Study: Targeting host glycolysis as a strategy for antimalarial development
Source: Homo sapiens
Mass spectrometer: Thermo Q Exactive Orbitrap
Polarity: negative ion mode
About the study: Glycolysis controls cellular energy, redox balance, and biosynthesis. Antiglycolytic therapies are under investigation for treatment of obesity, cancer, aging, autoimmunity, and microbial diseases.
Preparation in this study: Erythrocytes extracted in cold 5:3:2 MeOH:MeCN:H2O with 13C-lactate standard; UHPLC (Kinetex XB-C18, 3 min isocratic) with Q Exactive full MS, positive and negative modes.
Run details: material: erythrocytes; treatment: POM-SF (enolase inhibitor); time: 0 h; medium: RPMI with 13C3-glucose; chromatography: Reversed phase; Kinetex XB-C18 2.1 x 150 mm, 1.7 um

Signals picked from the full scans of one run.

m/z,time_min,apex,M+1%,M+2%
68.013,0.52,1.6e6,-,-
74.023,0.52,2.7e5,-,-
136.050,0.52,1.2e5,-,-
83.023,0.53,1.5e6,-,-
142.013,0.53,1.1e4,-,-
60.016,0.54,1.3e6,-,-
60.016,0.57,1.6e6,-,-
68.013,0.57,1.5e6,-,-
85.003,0.57,8.5e5,-,-
74.023,0.57,2.7e5,-,-
237.974,0.57,1.1e4,-,-
75.007,0.58,8.8e5,-,-
98.023,0.58,7.7e5,-,-
68.013,0.62,1.5e6,-,-
60.018,0.62,2.9e4,-,-
61.019,0.62,1.5e4,-,-
172.097,0.64,1.1e4,-,-
83.023,0.66,1.3e6,-,-
136.050,0.66,1.1e5,-,-
132.019,0.66,1.1e4,-,-
68.013,0.70,1.5e6,-,-
60.018,0.70,2.9e4,-,-
83.023,0.72,1.6e6,-,-
85.003,0.72,1.1e6,-,-
98.023,0.72,9.7e5,-,-
75.007,0.72,9.7e5,-,-
89.023,0.72,5.6e5,-,-
92.024,0.72,3.3e5,-,-
74.023,0.72,3.2e5,3,-
203.082,0.72,1.8e5,11,-
91.029,0.72,1.3e5,-,-
136.050,0.72,1.3e5,-,-
118.925,0.72,2.8e4,-,-
144.040,0.72,1.1e4,-,-
318.974,0.72,1.1e4,-,-
260.104,0.72,1.0e4,-,-
68.013,0.73,1.8e6,-,-
237.973,0.73,1.5e4,-,-
242.220,0.73,1.1e4,-,-
187.133,0.73,1.0e4,-,-
208.061,0.75,1.2e4,-,-
60.016,0.76,1.6e6,-,-
125.023,0.76,1.0e4,-,-
136.050,0.80,1.1e5,-,-
60.016,0.81,1.4e6,-,-
83.023,0.81,1.4e6,-,-
210.921,0.81,1.3e4,-,-
85.003,0.85,9.3e5,-,-
75.007,0.85,8.5e5,-,-
91.029,0.86,1.2e5,-,-
68.013,0.89,1.5e6,-,-
138.038,0.89,1.1e4,-,-
75.007,0.90,8.2e5,-,-
60.016,0.94,1.5e6,1,-
83.023,0.95,1.4e6,-,-
85.003,0.97,9.2e5,-,-
75.007,0.97,8.4e5,-,-
98.023,0.97,8.0e5,-,-
136.050,0.97,1.2e5,-,-
60.018,0.98,2.9e4,-,-
237.974,0.99,1.2e4,-,-
237.116,0.99,1.1e4,-,-
68.013,1.07,1.6e6,-,-
83.023,1.07,1.4e6,-,-
75.007,1.07,8.6e5,-,-
305.069,1.08,5.0e5,21,-
354.061,1.08,3.9e5,12,4
633.127,1.08,4.1e4,-,-
304.061,1.08,3.1e4,-,-
322.071,1.08,2.5e4,-,-
376.043,1.08,2.4e4,-,-
316.059,1.08,1.3e4,-,-
611.144,1.09,5.3e5,28,10
338.066,1.09,1.2e5,-,-
565.048,1.09,1.0e5,-,-
211.929,1.09,8.7e4,-,-
168.027,1.09,7.3e4,-,-
210.931,1.09,5.6e4,-,-
134.893,1.11,8.1e6,-,-
60.016,1.11,2.9e6,1,-
136.890,1.11,2.5e6,-,-
197.807,1.11,1.1e6,-,-
135.893,1.11,9.1e5,-,-
195.810,1.11,8.2e5,-,-
199.804,1.11,5.7e5,-,-
132.899,1.11,3.9e5,-,-
137.890,1.11,3.0e5,-,-
201.801,1.11,1.2e5,-,-
319.043,1.11,5.3e4,-,-
193.815,1.11,4.7e4,-,-
606.074,1.11,3.9e4,-,-
146.045,1.12,9.7e6,6,-
195.050,1.12,8.6e6,6,1
132.029,1.12,8.0e6,4,-
128.034,1.12,1.3e6,6,-
163.839,1.12,1.3e6,-,-
70.944,1.12,1.2e6,-,-
165.836,1.12,1.2e6,-,-
191.055,1.12,1.1e6,-,-
135.029,1.12,1.0e6,-,-
72.941,1.12,8.2e5,-,-
259.022,1.12,7.2e5,9,-
133.013,1.12,6.6e5,5,-
162.841,1.12,6.3e5,-,-
171.005,1.12,5.7e5,-,-
164.839,1.12,5.7e5,-,-
160.841,1.12,5.6e5,-,-
167.833,1.12,4.1e5,-,-
318.076,1.12,3.4e5,-,-
236.077,1.12,2.7e5,-,-
102.054,1.12,2.6e5,-,-
147.029,1.12,2.5e5,-,-
261.028,1.12,2.4e5,-,-
144.868,1.12,2.3e5,-,-
261.038,1.12,2.3e5,-,-
166.834,1.12,2.2e5,-,-
262.032,1.12,2.0e5,-,-
203.067,1.12,2.0e5,-,-
115.002,1.12,2.0e5,-,-
229.011,1.12,1.6e5,-,-
267.072,1.12,1.5e5,-,-
193.034,1.12,1.5e5,-,-
250.093,1.12,1.3e5,-,-
272.089,1.12,1.3e5,-,-
317.146,1.12,1.3e5,-,-
425.081,1.12,1.2e5,-,-
168.831,1.12,9.9e4,-,-
260.089,1.12,8.6e4,-,-
300.049,1.12,8.3e4,-,-
171.040,1.12,7.5e4,-,-
245.043,1.12,7.3e4,-,-
211.001,1.12,6.5e4,-,-
429.058,1.12,6.4e4,-,-
289.033,1.12,6.0e4,-,-
207.014,1.12,5.5e4,-,-
160.060,1.12,4.9e4,-,-
219.062,1.12,4.8e4,-,-
303.095,1.12,4.4e4,-,-
233.077,1.12,4.3e4,-,-
274.104,1.12,3.1e4,-,-
89.023,1.13,3.5e6,-,-
94.923,1.13,2.6e6,-,-
78.957,1.13,1.1e6,-,-
177.039,1.13,1.0e6,-,-
165.039,1.13,9.4e5,-,-
290.088,1.13,6.4e5,-,-
162.838,1.13,4.9e5,-,-
149.044,1.13,3.0e5,-,-
326.065,1.13,2.3e5,-,-
99.924,1.13,1.4e5,-,-
152.045,1.13,1.3e5,-,-
161.011,1.13,8.2e4,-,-
110.897,1.14,3.7e6,-,-
96.921,1.14,1.8e6,-,-
150.885,1.14,7.9e5,-,-
152.883,1.14,7.5e5,-,-
131.045,1.14,7.4e5,-,-
104.033,1.14,5.7e5,-,-
154.927,1.14,3.4e5,-,-
189.988,1.14,2.2e5,-,-
204.004,1.14,2.1e5,-,-
347.040,1.14,1.2e5,-,-
202.929,1.14,8.2e4,-,-
191.985,1.14,6.7e4,-,-
275.054,1.14,4.2e4,-,-
92.926,1.15,1.1e7,-,-
145.061,1.15,2.8e6,6,-
112.895,1.15,7.1e5,-,-
182.834,1.15,4.2e5,-,-
137.023,1.15,8.0e4,-,-
102.955,1.16,3.3e6,-,-
118.929,1.16,2.4e6,-,-
112.984,1.16,1.5e6,-,-
104.952,1.16,1.1e6,-,-
120.926,1.16,7.8e5,-,-
203.020,1.16,3.4e5,-,-
157.011,1.16,2.6e5,-,-
274.866,1.16,2.3e5,-,-
218.994,1.16,2.2e5,-,-
372.843,1.16,1.8e5,-,-
374.841,1.16,1.5e5,-,-
364.812,1.16,1.5e5,-,-
362.814,1.16,1.4e5,-,-
89.023,1.17,8.5e6,6,-
218.042,1.17,8.3e6,3,32
215.032,1.17,7.5e6,6,33
127.000,1.17,5.1e6,-,-
116.971,1.17,4.2e6,-,-
132.945,1.17,3.5e6,2,32
118.968,1.17,1.3e6,-,-
228.071,1.17,1.3e6,-,-
225.061,1.17,1.1e6,8,22
128.958,1.17,7.9e5,-,-
124.006,1.17,5.4e5,-,-
272.098,1.17,4.1e5,-,-
269.088,1.17,4.0e5,-,-
216.027,1.17,3.9e5,-,-
213.017,1.17,3.5e5,-,-
171.026,1.17,3.3e5,-,-
298.911,1.17,2.6e5,-,-
314.885,1.17,2.3e5,-,-
396.888,1.17,2.1e5,-,-
288.882,1.17,2.0e5,-,-
200.932,1.17,1.8e5,-,-
213.049,1.17,1.8e5,-,-
306.853,1.17,1.5e5,-,-
198.975,1.17,1.5e5,-,-
384.957,1.17,1.5e5,-,-
380.914,1.17,1.5e5,-,-
159.029,1.17,1.5e5,-,-
282.937,1.17,1.4e5,-,-
398.885,1.17,1.4e5,-,-
316.882,1.17,1.4e5,-,-
216.907,1.17,1.4e5,-,-
404.830,1.17,1.2e5,-,-
156.027,1.17,1.2e5,-,-
308.940,1.17,1.1e5,-,-
272.908,1.17,1.1e5,-,-
386.954,1.17,1.1e5,-,-
478.891,1.17,1.0e5,-,-
406.917,1.17,9.7e4,-,-
134.035,1.17,9.4e4,-,-
328.135,1.17,9.1e4,-,-
402.833,1.17,8.8e4,-,-
382.911,1.17,8.5e4,-,-
229.023,1.17,8.0e4,-,-
470.859,1.17,7.7e4,-,-
186.037,1.17,7.7e4,-,-
324.914,1.17,7.0e4,-,-
307.065,1.17,5.6e4,-,-
237.091,1.18,6.2e7,9,4
182.065,1.18,9.7e6,3,1
179.055,1.18,8.8e6,7,1
335.069,1.18,5.2e6,10,9
61.987,1.18,4.0e6,-,-
142.974,1.18,3.9e6,3,8
319.094,1.18,2.8e6,11,5
71.012,1.18,2.1e6,8,5
306.076,1.18,2.1e6,10,-
311.024,1.18,2.0e6,8,41
242.087,1.18,1.8e6,6,-
239.077,1.18,1.8e6,8,-
87.007,1.18,1.7e6,-,-
164.055,1.18,1.6e6,-,-
92.033,1.18,1.6e6,-,-
119.034,1.18,1.4e6,-,-
161.044,1.18,1.4e6,7,-
321.053,1.18,1.4e6,11,-
113.023,1.18,1.3e6,-,-
116.033,1.18,1.2e6,-,-
120.037,1.18,9.5e5,-,-
74.022,1.18,8.6e5,-,-
295.050,1.18,8.3e5,-,-
102.026,1.18,7.9e5,-,-
79.956,1.18,7.2e5,-,-
143.034,1.18,7.1e5,-,-
305.079,1.18,6.8e5,-,-
417.072,1.18,6.2e5,-,-
433.045,1.18,5.3e5,-,-
312.927,1.18,5.1e5,-,-
515.048,1.18,5.1e5,-,-
322.955,1.18,4.5e5,-,-
238.089,1.18,4.3e5,-,-
340.064,1.18,4.2e5,-,-
420.165,1.18,4.1e5,-,-
344.032,1.18,4.1e5,-,-
362.130,1.18,4.0e5,-,-
337.054,1.18,3.8e5,-,-
513.146,1.18,3.8e5,-,-
417.155,1.18,3.8e5,-,-
328.900,1.18,3.8e5,-,-
90.017,1.18,3.6e5,-,-
224.978,1.18,3.6e5,-,-
297.047,1.18,3.5e5,-,-
122.044,1.18,3.5e5,-,-
61.019,1.18,3.4e5,-,-
420.932,1.18,3.4e5,-,-
531.022,1.18,3.4e5,-,-
131.034,1.18,3.3e5,-,-
240.952,1.18,3.3e5,-,-
74.023,1.18,3.2e5,-,-
306.981,1.18,2.8e5,-,-
491.004,1.18,2.6e5,-,-
230.923,1.18,2.5e5,-,-
149.044,1.18,2.5e5,-,-
129.018,1.18,2.4e5,-,-
409.001,1.18,2.3e5,-,-
209.004,1.18,2.3e5,-,-
324.090,1.18,2.3e5,-,-
506.978,1.18,2.3e5,-,-
328.059,1.18,2.2e5,-,-
404.958,1.18,2.2e5,-,-
501.033,1.18,2.2e5,-,-
403.056,1.18,2.1e5,-,-
85.028,1.18,2.1e5,-,-
321.080,1.18,2.1e5,-,-
134.044,1.18,2.1e5,-,-
499.075,1.18,2.0e5,-,-
330.898,1.18,2.0e5,-,-
393.027,1.18,2.0e5,-,-
401.098,1.18,2.0e5,-,-
517.006,1.18,1.9e5,-,-
181.070,1.18,1.9e5,-,-
79.955,1.18,1.9e5,-,-
419.030,1.18,1.9e5,-,-
365.140,1.18,1.7e5,-,-
613.026,1.18,1.7e5,-,-
118.050,1.18,1.7e5,-,-
162.039,1.18,1.7e5,-,-
243.039,1.18,1.7e5,-,-
203.994,1.18,1.6e5,-,-
130.050,1.18,1.6e5,-,-
115.030,1.18,1.6e5,-,-
151.051,1.18,1.6e5,-,-
518.909,1.18,1.5e5,-,-
187.001,1.18,1.5e5,-,-
359.120,1.18,1.3e5,-,-
174.087,1.18,1.3e5,-,-
438.041,1.18,1.2e5,-,-
188.020,1.18,1.2e5,-,-
597.052,1.18,1.2e5,-,-
326.049,1.18,1.2e5,-,-
410.998,1.18,1.2e5,-,-
412.862,1.18,1.1e5,-,-
170.042,1.18,1.1e5,-,-
494.865,1.18,1.0e5,-,-
494.904,1.18,1.0e5,-,-
493.001,1.18,9.5e4,-,-
606.858,1.18,9.3e4,-,-
435.031,1.18,9.0e4,-,-
216.946,1.18,8.8e4,-,-
125.023,1.18,8.2e4,-,-
486.961,1.18,7.8e4,-,-
340.927,1.18,7.1e4,-,-
172.001,1.18,6.4e4,-,-
475.030,1.18,6.3e4,-,-
88.039,1.19,1.6e6,-,-
114.055,1.19,9.5e5,-,-
212.065,1.19,3.5e5,-,-
338.929,1.19,3.2e5,-,-
492.907,1.19,1.6e5,-,-
436.906,1.19,1.4e5,-,-
588.981,1.19,1.3e5,-,-
510.878,1.19,9.8e4,-,-
534.923,1.19,7.5e4,-,-
526.852,1.19,7.4e4,-,-
518.949,1.19,6.3e4,-,-
101.023,1.21,1.2e6,-,-
176.962,1.21,2.8e5,-,-
256.059,1.21,2.2e5,-,-
220.082,1.21,2.0e5,-,-
502.935,1.21,1.3e5,-,-
83.012,1.21,5.5e4,-,-
130.086,1.22,1.3e7,6,-
116.070,1.22,2.2e6,-,-
212.090,1.22,1.3e6,-,-
138.055,1.22,1.3e6,-,-
228.064,1.22,1.1e6,-,-
180.066,1.22,1.0e6,-,-
198.074,1.22,7.9e5,-,-
148.043,1.22,7.2e5,-,-
135.030,1.22,6.1e5,-,-
214.048,1.22,5.6e5,-,-
204.019,1.22,5.3e5,-,-
188.045,1.22,5.0e5,-,-
313.161,1.22,3.8e5,-,-
410.903,1.22,3.5e5,-,-
125.016,1.22,3.0e5,-,-
296.952,1.22,2.2e5,-,-
426.877,1.22,2.1e5,-,-
134.046,1.22,2.1e5,-,-
128.003,1.22,1.6e5,-,-
178.050,1.22,1.5e5,-,-
232.920,1.22,1.1e5,-,-
612.344,1.22,9.1e4,-,-
296.053,1.22,7.8e4,-,-
166.050,1.22,7.7e4,-,-
207.050,1.22,6.1e4,-,-
210.060,1.22,5.9e4,-,-
103.030,1.22,5.7e4,-,-
122.023,1.22,5.5e4,-,-
123.055,1.22,5.3e4,-,-
60.016,1.23,5.7e6,-,-
374.245,1.23,3.2e6,22,2
221.121,1.23,2.6e6,10,3
434.266,1.23,2.0e6,22,-
61.016,1.23,1.4e6,3,-
353.049,1.23,1.1e6,23,-
420.251,1.23,7.7e5,20,-
410.222,1.23,3.6e5,-,-
299.099,1.23,2.3e5,-,-
207.105,1.23,2.1e5,-,-
314.924,1.23,2.0e5,-,-
412.901,1.23,1.9e5,-,-
386.859,1.23,1.6e5,-,-
165.040,1.23,1.6e5,-,-
136.039,1.23,1.5e5,-,-
388.856,1.23,1.4e5,-,-
396.927,1.23,1.3e5,-,-
141.010,1.23,1.2e5,-,-
